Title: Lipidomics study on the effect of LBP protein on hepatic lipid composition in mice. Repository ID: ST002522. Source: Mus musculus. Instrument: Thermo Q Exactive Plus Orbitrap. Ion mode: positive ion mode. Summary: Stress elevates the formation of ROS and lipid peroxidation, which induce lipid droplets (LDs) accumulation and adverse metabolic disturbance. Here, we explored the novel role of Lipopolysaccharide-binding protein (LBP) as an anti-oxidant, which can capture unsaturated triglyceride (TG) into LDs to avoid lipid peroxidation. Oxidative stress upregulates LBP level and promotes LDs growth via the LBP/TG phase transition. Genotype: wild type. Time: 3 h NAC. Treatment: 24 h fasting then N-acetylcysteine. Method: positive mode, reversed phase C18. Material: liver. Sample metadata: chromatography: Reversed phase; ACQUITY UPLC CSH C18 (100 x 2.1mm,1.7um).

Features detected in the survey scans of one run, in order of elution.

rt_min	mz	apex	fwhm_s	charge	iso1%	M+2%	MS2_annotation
18.03	896.7680	9.1e7	5	1	62	-
18.03	902.8121	6.1e7	5	1	51	-
18.03	848.7682	5.2e7	5	1	61	-
18.03	922.7823	5.0e7	5	1	59	-
18.03	920.7679	4.4e7	5	1	68	-
18.03	870.7539	3.8e7	5	1	60	-
18.03	924.7970	3.4e7	5	1	56	-
18.03	846.7527	2.7e7	5	1	62	-
18.03	758.5683	2.4e7	5	1	39	-	C42H81NO8P+
18.03	926.8124	2.0e7	5	1	57	-	TG 56:5, C59H104O6 [M+NH4]+
18.03	894.7527	2.0e7	5	1	58	-
18.03	946.7831	1.9e7	5	1	63	-
18.03	948.7986	1.7e7	5	1	58	-
18.03	782.5679	1.7e7	5	1	47	28
18.03	810.5992	1.6e7	5	1	47	-	C46H84NO8P [M+H]+
18.06	1064.9360	3.8e7	4	1	81	-
18.06	1090.9511	3.0e7	4	1	80	-
18.08	1263.1837	1.6e8	5	1	99	48
18.08	1094.9812	6.1e7	7	1	81	32
18.08	1179.0744	1.6e7	5	1	86	38
18.13	1151.0447	7.6e7	5	1	84	38
18.13	1049.9253	4.3e7	5	1	81	30
18.13	793.6840	4.0e7	5	1	62	21
18.23	1092.9664	4.5e7	5	1	91	-
18.25	1066.9504	4.7e8	5	1	79	31
18.25	1151.0442	1.7e8	5	1	87	37
18.25	1137.0294	6.2e7	5	1	83	34
18.27	1331.2459	1.0e8	5	1	104	55
18.27	1125.0528	1.6e7	5	1	84	35
18.39	1094.9822	9.0e7	5	1	79	32
18.39	1179.0768	2.7e7	5	1	90	41
18.42	1399.3090	3.6e7	5	1	109	60
18.59	874.7826	3.3e8	5	1	55	-
18.59	872.7693	3.0e8	5	1	61	-
18.59	898.7820	2.0e8	5	1	58	-	TG 54:5, C57H100O6 [M+NH4]+
18.59	900.7966	1.7e8	5	1	54	-
18.59	896.7680	1.3e8	5	1	62	-
18.59	922.7819	7.6e7	5	1	58	-
18.59	848.7682	7.6e7	5	1	57	-
18.59	920.7676	6.9e7	5	1	63	-
18.59	870.7546	5.5e7	5	1	61	-
18.59	924.7965	5.0e7	5	1	54	-
18.59	846.7529	4.1e7	5	1	59	-
18.59	758.5683	3.2e7	5	1	48	-	C42H81NO8P+
18.59	946.7827	3.0e7	5	1	62	-	C59H105NNaO6+
18.59	926.8121	2.8e7	5	1	54	-	TG 56:5, C59H104O6 [M+NH4]+
18.59	894.7532	2.7e7	5	1	61	-
18.59	948.7981	2.5e7	5	1	63	-
18.59	782.5681	2.5e7	5	1	47	-
18.59	810.5992	2.1e7	6	1	52	-	PC 38:4, C46H84NO8P [M+H]+
18.59	786.5990	2.1e7	5	1	48	-	C44H85NO8P+
18.59	944.7685	1.9e7	5	1	64	-
18.59	844.7381	1.8e7	5	1	56	-
18.59	928.8284	1.7e7	5	1	56	-
18.59	806.5682	1.5e7	5	1	52	-	C46H81NO8P+
19.11	1525.4136	3.8e7	5	1	120	71
19.24	1527.4280	1.7e7	5	1	117	67
19.27	1593.4761	2.3e7	5	1	124	79
19.27	1501.4135	1.8e7	5	1	120	68
20.80	874.7835	1.1e8	5	1	55	-
20.80	872.7702	9.7e7	5	1	59	-
20.80	900.7976	6.9e7	5	1	56	-
20.80	898.7831	6.6e7	5	1	60	-
20.80	876.7968	5.6e7	5	1	47	-
20.80	902.8120	4.3e7	5	1	53	-
20.80	896.7690	4.2e7	5	1	63	-
20.80	848.7691	2.7e7	5	1	57	-
20.80	922.7823	2.5e7	5	1	60	-
20.80	924.7976	2.2e7	5	1	62	-
20.80	920.7681	2.1e7	5	1	63	-
20.80	926.8130	1.9e7	5	1	57	-	TG 56:5, C59H104O6 [M+NH4]+
20.80	870.7553	1.8e7	5	1	63	-
20.98	758.5683	2.0e7	14	1	48	-	C42H81NO8P+
20.98	782.5682	1.6e7	14	1	48	-
20.98	806.5681	1.6e7	15	1	51	28	C46H81NO8P+
21.07	872.7687	2.5e7	6	1	59	-
21.07	898.7829	1.7e7	6	-	-	-	TG 54:5, C57H100O6 [M+NH4]+
